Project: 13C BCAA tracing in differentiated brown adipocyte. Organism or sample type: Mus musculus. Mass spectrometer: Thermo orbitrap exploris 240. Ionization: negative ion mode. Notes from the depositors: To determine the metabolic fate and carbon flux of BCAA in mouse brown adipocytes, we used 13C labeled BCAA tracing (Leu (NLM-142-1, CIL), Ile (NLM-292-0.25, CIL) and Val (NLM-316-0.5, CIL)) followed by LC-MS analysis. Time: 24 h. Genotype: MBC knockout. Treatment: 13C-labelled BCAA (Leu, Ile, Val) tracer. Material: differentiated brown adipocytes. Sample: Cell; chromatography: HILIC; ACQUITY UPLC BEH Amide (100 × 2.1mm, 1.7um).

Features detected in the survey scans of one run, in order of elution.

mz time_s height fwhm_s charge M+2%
181.992 36 4.9e5 6 - -
223.020 36 3.5e5 18 - -
126.953 36 2.5e5 5 - -
635.091 36 2.1e5 3 - -
91.022 37 9.0e5 2 - -
569.244 37 4.1e5 3 - -
149.010 37 4.0e5 3 - -
416.022 37 2.1e5 5 - -
91.021 37 1.9e5 3 - -
305.023 37 1.4e5 17 - -
209.045 37 1.2e5 5 - -
266.120 38 8.2e5 3 - -
113.991 38 7.6e5 8 - -
252.989 38 5.5e5 3 - -
251.060 38 4.0e5 3 - -
221.155 38 3.8e5 3 - -
425.054 38 2.3e5 4 - -
281.125 38 2.0e5 6 2 -
188.986 38 1.9e5 5 - -
292.946 38 1.7e5 8 - -
100.934 38 1.7e5 8 - -
374.894 38 1.5e5 5 - -
275.169 38 1.3e5 4 - -
112.052 38 1.2e5 4 - -
135.971 38 1.0e5 14 - -
212.075 38 1.0e5 9 - -
180.030 38 9.8e4 9 - -
101.024 38 9.7e4 8 - -
233.924 38 8.8e4 6 - -
126.996 39 1.0e6 3 - -
224.028 39 9.0e5 3 - -
130.944 39 8.5e5 11 - -
299.027 39 6.9e5 3 - -
203.086 39 6.8e5 4 - -
232.925 39 6.6e5 4 - -
203.087 39 6.3e5 4 - -
285.044 39 5.3e5 3 - -
291.200 39 4.8e5 5 - -
254.961 39 4.8e5 4 - -
314.928 39 4.7e5 4 - -
305.216 39 3.0e5 5 - -
139.007 39 2.7e5 4 - -
130.014 39 2.6e5 8 - -
301.166 39 1.9e5 3 - -
265.075 39 1.8e5 9 - -
336.964 39 1.8e5 3 - -
310.902 39 1.7e5 8 - -
437.040 39 1.4e5 5 - -
134.047 39 1.4e5 24 - -
122.000 39 1.2e5 10 - -
396.930 39 1.1e5 8 - -
131.944 39 9.6e4 10 - -
115.004 39 8.9e4 7 - -
159.965 39 7.4e4 12 - -
172.958 40 9.9e5 5 - -
84.951 40 4.9e5 5 - -
377.073 40 4.4e5 3 - -
120.057 40 3.6e5 3 - -
166.015 40 2.1e5 5 - -
138.971 40 1.5e5 12 - -
154.947 40 1.2e5 7 - -
196.994 40 1.2e5 8 - -
154.037 40 8.5e4 9 - -
135.945 41 5.5e5 4 - -
169.087 41 4.6e5 3 - -
241.087 41 2.0e5 3 - -
121.972 41 1.6e5 7 - -
115.921 41 5.9e5 11 - -
246.008 41 4.8e5 4 - -
137.941 41 2.1e5 9 - -
96.960 41 1.2e5 13 - -
237.150 41 1.2e5 6 - -
135.921 41 6.8e4 17 - -
225.008 42 8.7e5 3 - -
144.046 42 8.6e5 4 - -
119.947 42 5.4e5 33 - -
177.056 42 5.2e5 3 - -
213.015 42 4.4e5 5 - -
431.301 42 4.1e5 3 - -
193.087 42 3.8e5 3 - -
181.051 42 3.2e5 3 - -
168.030 42 2.9e5 3 - -
233.043 42 2.6e5 4 - -
98.025 42 1.6e5 20 - -
92.928 42 1.0e5 4 - -
197.082 42 7.5e4 6 - -
374.262 43 1.0e6 4 - -
277.181 43 8.3e5 3 - -
203.086 43 6.7e5 3 - -
267.127 43 5.2e5 3 - -
154.064 43 4.8e5 3 - -
155.071 43 4.7e5 3 - -
506.297 43 2.9e5 3 - -
485.312 43 2.5e5 4 - -
286.203 43 2.5e5 3 - -
305.197 43 2.0e5 3 - -
248.080 43 2.0e5 5 - -
157.087 43 1.5e5 3 - -
183.139 43 1.2e5 4 - -
183.103 43 1.2e5 7 - -
340.210 44 7.0e5 3 - -
268.098 44 4.5e5 3 - -
373.296 44 4.3e5 3 - -
238.959 44 4.3e5 3 - -
309.171 44 3.8e5 3 - -
419.239 44 3.2e5 4 - -
393.268 44 2.9e5 4 - -
235.182 44 2.5e5 5 - -
151.043 44 2.4e5 3 - -
204.924 44 1.4e5 24 - -
136.892 44 8.4e4 6 - -
290.969 44 7.8e4 6 - -
225.927 45 1.0e6 5 - -
143.991 45 8.4e5 13 - -
401.899 45 7.2e5 6 - -
417.873 45 5.9e5 6 - -
332.896 45 5.9e5 6 - -
201.026 45 5.5e5 5 - -
307.176 45 3.7e5 3 - -
267.024 45 2.5e5 3 - -
508.313 45 2.4e5 3 - -
134.895 45 2.2e5 10 - -
138.056 45 1.0e5 4 - -
222.953 45 9.3e4 11 - -
121.089 45 7.7e4 27 - -
162.940 46 6.7e5 6 - -
243.899 46 5.0e5 3 - -
161.914 46 3.5e5 3 - -
124.984 46 2.5e5 6 - -
247.918 46 2.4e5 6 - -
169.017 46 1.6e5 6 - -
231.043 46 1.3e5 5 - -
148.970 46 1.2e5 11 - -
242.101 46 1.7e5 4 - -
289.959 46 9.1e4 5 - -
112.052 46 7.6e4 20 - -
185.009 46 7.5e4 4 - -
239.127 47 1.0e6 4 1 -
158.127 47 1.0e6 5 - -
253.112 47 5.2e5 5 1 -
156.963 47 2.8e5 4 - -
225.111 47 2.3e5 6 - -
119.017 47 1.9e5 24 - -
321.130 47 1.5e5 4 - -
255.101 47 1.3e5 5 - -
88.040 47 8.3e4 32 - -
215.082 47 7.0e4 4 - -
157.119 47 6.8e4 4 - -
179.038 48 3.6e5 10 - -
229.145 48 3.0e5 7 1 -
116.973 48 2.5e5 16 - -
245.043 48 2.2e5 7 - -
128.933 48 2.0e5 10 - -
289.942 48 1.4e5 11 - -
248.018 48 1.3e5 10 - -
292.015 49 2.9e5 6 - -
284.970 49 2.7e5 7 1 74
287.945 49 2.2e5 9 - -
294.012 49 1.9e5 6 - -
241.022 49 1.9e5 10 - -
237.080 49 1.6e5 9 - -
232.925 49 1.5e5 10 - -
75.009 49 1.3e5 27 - -
196.977 49 9.5e4 7 - -
118.970 49 8.5e4 19 - -
327.992 49 8.4e4 5 - -
329.989 49 8.2e4 6 - -
209.045 49 7.2e4 8 - -
252.116 49 6.8e4 7 - -
206.961 50 1.0e6 12 1 -
337.024 50 2.0e5 3 - -
162.971 50 1.1e5 10 - -
260.926 50 1.0e5 7 - -
262.923 50 8.1e4 12 - -
186.018 50 7.3e4 6 - -
255.240 50 7.0e4 7 - -
353.210 51 1.4e5 5 - -
91.055 51 1.1e5 13 - -
189.077 51 8.9e4 5 - -
375.257 51 8.7e4 3 - -
90.028 51 7.2e4 19 - -
190.949 51 1.0e6 5 - -
241.217 51 3.6e5 7 1 -
126.936 51 3.0e5 10 - -
413.298 51 1.4e5 4 - -
317.251 51 1.1e5 7 - -
227.202 52 1.0e6 5 1 -
187.042 52 3.0e5 27 1 -
323.190 52 1.3e5 3 - -
206.997 53 2.8e5 13 - -
225.186 53 1.6e5 3 - -
213.186 53 1.2e5 7 - -
235.970 53 1.0e5 14 - -
296.969 53 9.7e4 9 - -
137.080 54 9.4e5 4 - -
122.976 54 2.6e5 3 - -
203.085 54 2.4e5 4 - -
299.082 54 2.1e5 10 - -
233.973 54 1.6e5 8 - -
361.032 54 1.2e5 9 - -
301.173 54 1.1e5 5 - -
184.938 54 9.4e4 16 - -
113.007 54 8.9e4 9 - -
213.150 54 7.7e4 13 - -
130.957 54 7.5e4 22 - -
162.056 54 7.4e4 10 - -
203.074 55 5.0e5 5 - -
135.945 55 4.8e5 40 - -
230.007 55 1.1e5 7 - -
166.015 55 9.9e4 16 - -
218.082 55 8.7e4 8 - -
321.105 55 7.7e4 9 - -
155.017 55 7.3e4 5 - -
211.059 56 7.2e5 10 - -
112.955 56 5.4e5 6 - -
214.033 56 4.6e5 9 - -
195.032 56 3.1e5 10 - -
277.181 56 2.5e5 3 - -
187.015 56 2.2e5 10 - -
135.045 56 1.6e5 5 - -
173.072 56 1.5e5 5 - -
71.014 56 1.5e5 7 - -
351.099 56 1.4e5 8 - -
127.004 56 1.2e5 9 - -
379.197 56 1.1e5 6 - -
461.160 56 8.0e4 5 - -
83.025 56 6.9e4 19 - -
133.992 57 6.1e5 9 - -
236.027 57 4.0e5 9 - -
133.069 57 3.9e5 5 - -
135.084 57 3.8e5 8 - -
135.066 57 3.6e5 10 - -
233.053 57 3.3e5 9 - -
135.068 57 2.7e5 6 - -
205.072 57 2.3e5 12 - -
137.941 57 2.2e5 24 - -
95.952 57 2.1e5 5 - -
202.095 57 2.1e5 7 - -
273.111 57 1.7e5 10 - -
281.134 57 1.6e5 3 - -
269.212 57 1.3e5 4 - -
335.172 57 1.3e5 20 - -
239.096 57 9.8e4 13 - -
363.029 57 8.9e4 9 - -
454.193 57 7.8e4 6 - -
129.047 57 7.6e4 4 - -
171.139 57 8.7e5 4 1 -
203.962 57 7.2e5 3 - -
205.960 57 5.5e5 3 - -
415.322 57 5.4e5 3 - -
307.176 57 3.5e5 4 - -
231.064 57 3.3e5 11 - -
344.219 57 3.2e5 3 - -
286.124 57 2.6e5 3 - -
303.095 57 2.4e5 10 - -
378.118 57 2.2e5 8 - -
305.031 57 2.1e5 9 - -
375.144 57 1.8e5 7 - -
278.012 57 1.6e5 9 - -
340.045 57 1.4e5 5 - -
417.306 57 1.3e5 3 - -
202.064 57 1.2e5 7 - -
372.098 57 1.1e5 8 - -
394.092 57 9.9e4 6 - -
90.083 57 9.7e4 6 - -
369.124 57 9.4e4 7 - -
227.033 57 8.7e4 9 - -
194.057 57 7.8e4 7 - -
191.039 57 7.7e4 7 - -
345.079 57 6.8e4 6 - -
451.206 58 3.0e5 5 - -
268.098 58 2.9e5 3 - -
113.991 58 2.8e5 6 - -
207.087 58 2.4e5 5 - -
445.186 58 2.0e5 7 - -
155.108 58 1.4e5 6 - -
482.295 58 1.3e5 6 - -
281.101 58 1.3e5 8 - -
219.050 58 1.2e5 10 - -
225.008 58 1.0e5 5 - -
225.044 58 9.3e4 9 - -
367.073 58 7.0e4 4 - -
193.034 59 9.6e5 10 - -
309.115 59 5.4e5 8 - -
106.078 59 5.4e5 11 - -
332.905 59 4.2e5 5 - -
334.902 59 4.2e5 3 - -
112.004 59 4.1e5 19 - -
292.138 59 2.9e5 9 - -
101.061 59 2.2e5 11 - -
336.899 59 1.7e5 5 - -
216.076 59 1.7e5 10 - -
209.009 59 1.6e5 11 - -
428.098 59 1.4e5 3 - -
249.098 59 1.2e5 7 - -
91.040 59 6.8e4 15 - -
135.082 60 6.3e5 7 - -
135.083 60 4.0e5 10 - -
362.990 60 3.5e5 9 - -
364.987 60 2.5e5 7 - -
182.989 60 2.4e5 73 - -
457.303 60 2.4e5 8 - -
292.015 60 2.2e5 4 - -
121.944 60 2.1e5 57 - -
505.082 60 1.9e5 5 - -
355.010 60 1.8e5 5 - -
89.043 60 1.7e5 11 - -
357.007 60 1.4e5 5 - -
129.061 60 1.4e5 9 - -
294.012 60 1.4e5 3 - -
483.971 60 1.1e5 6 - -
429.019 60 9.8e4 3 - -
433.991 60 8.8e4 4 - -
203.074 61 8.2e5 8 - -
129.058 61 4.9e5 10 - -
342.993 61 2.7e5 8 - -
346.013 61 1.3e5 5 - -
356.970 61 8.9e4 6 - -
180.920 61 8.8e4 5 - -
148.040 62 3.7e5 22 - -
203.088 62 3.6e5 4 - -
293.124 62 1.2e5 9 - -
95.025 62 1.2e5 10 - -
311.145 62 1.2e5 6 - -
431.994 62 9.0e4 7 - -
306.156 62 8.8e4 6 - -
305.876 62 7.9e4 13 - -
118.993 62 7.3e4 16 - -
340.996 63 4.2e5 8 - -
129.092 63 2.7e5 5 - -
224.910 63 2.2e5 10 - -
195.008 63 2.0e5 9 - -
146.025 63 2.0e5 20 - -
351.010 63 2.0e5 7 - -
560.955 63 1.7e5 7 - -
180.066 63 1.3e5 13 - -
215.038 63 1.2e5 5 - -
178.923 63 1.1e5 6 - -
576.929 63 8.2e4 4 - -
222.913 64 2.5e5 10 - -
179.038 64 1.9e5 16 - -
375.230 64 1.8e5 12 - -
188.941 64 1.3e5 3 - -
278.057 64 1.1e5 4 - -
377.908 64 1.1e5 10 - -
394.923 64 8.9e4 5 - -
97.041 64 7.7e4 11 - -
271.958 64 2.5e5 14 - -
85.029 64 2.2e5 18 - -
273.955 64 1.8e5 22 - -
135.971 64 7.7e4 7 - -
88.004 65 6.3e5 35 - -
113.991 65 2.5e5 10 - -
274.949 65 2.1e5 47 - -
489.864 65 1.6e5 10 - -
289.980 65 1.5e5 8 - -
321.989 65 1.4e5 4 - -
309.953 65 1.3e5 9 - -
374.880 65 1.1e5 9 - -
330.981 65 8.0e4 5 - -
390.853 65 7.3e4 19 - -
328.984 66 4.0e5 13 - -
106.041 66 3.2e5 14 - -
216.985 66 2.9e5 8 - -
331.888 66 1.5e5 23 - -
344.975 66 1.4e5 5 - -
334.917 66 1.3e5 6 - -
292.931 66 1.2e5 5 - -
353.049 67 6.1e5 10 1 -
188.942 67 5.5e5 9 - -
202.090 67 4.4e5 10 - -
190.939 67 3.1e5 8 - -
616.828 67 2.9e5 10 1 45
288.934 67 1.8e5 17 - -
424.075 67 1.5e5 18 - -
120.020 67 1.1e5 19 - -
111.020 67 1.0e5 23 - -
418.863 68 9.9e5 11 1 57
202.087 68 9.3e5 21 - -
188.959 68 8.8e5 10 1 -
406.883 68 6.1e5 11 - -
485.870 68 3.0e5 10 - -
202.055 68 2.8e5 13 - -
425.929 68 2.4e5 6 - -
612.833 68 2.2e5 10 - -
373.296 68 1.8e5 9 - -
288.926 68 1.8e5 16 - -
351.004 68 1.6e5 10 - -
127.040 68 1.5e5 5 - -
249.113 68 1.5e5 17 - -
154.037 68 1.2e5 19 - -
503.841 68 1.2e5 10 - -
119.994 68 1.1e5 14 - -
91.055 68 1.0e5 11 - -
628.807 68 9.8e4 3 - -
202.069 69 8.1e5 13 - -
289.903 69 5.6e5 22 - -
326.987 69 5.6e5 14 - -
614.831 69 3.9e5 11 - -
250.904 69 3.8e5 19 - -
